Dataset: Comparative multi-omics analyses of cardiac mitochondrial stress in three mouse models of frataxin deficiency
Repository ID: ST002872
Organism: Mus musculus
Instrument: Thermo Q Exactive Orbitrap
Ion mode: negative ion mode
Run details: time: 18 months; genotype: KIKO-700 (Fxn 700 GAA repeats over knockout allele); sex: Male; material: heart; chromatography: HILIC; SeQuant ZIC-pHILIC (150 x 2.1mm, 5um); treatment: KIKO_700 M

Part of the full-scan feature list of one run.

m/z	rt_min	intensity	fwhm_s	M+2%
113.989	16.86	1.6e4	167	-
174.019	16.86	1.2e4	34	-
112.987	16.88	1.6e4	31	-
270.102	16.90	6.4e4	292	-
328.925	16.90	4.3e4	114	-
191.046	16.92	1.5e4	159	-
166.062	16.92	1.4e4	52	-
125.044	16.95	1.9e4	277	-
312.904	16.95	1.6e4	14	-
117.023	16.95	1.3e4	18	-
184.938	16.95	1.3e4	41	-
192.911	16.97	4.9e4	82	-
118.927	16.97	3.7e4	78	-
128.040	16.97	1.9e4	36	-
154.034	16.97	1.2e4	41	-
174.992	16.99	5.2e4	248	-
166.054	16.99	1.8e4	239	-
190.051	16.99	1.8e4	255	-
110.044	16.99	1.6e4	95	-
195.041	16.99	1.5e4	95	-
118.041	17.02	2.3e4	288	-
191.035	17.02	2.0e4	287	-
89.046	17.02	1.4e4	49	-
140.072	17.02	1.3e4	45	-
430.873	17.02	1.3e4	37	-
183.041	17.02	1.2e4	27	-
253.093	17.02	1.2e4	49	-
372.013	17.04	1.8e4	14	-
338.995	17.04	1.3e4	18	-
434.928	17.04	1.2e4	60	-
185.045	17.06	1.4e4	125	-
150.001	17.08	2.6e4	7	-
177.048	17.08	2.4e4	255	-
104.043	17.08	2.2e4	214	-
207.009	17.08	1.6e4	115	-
158.939	17.08	1.3e4	25	-
198.931	17.08	1.2e4	22	-
208.054	17.08	1.2e4	83	-
114.934	17.11	6.3e4	78	-
394.906	17.11	1.8e4	144	-
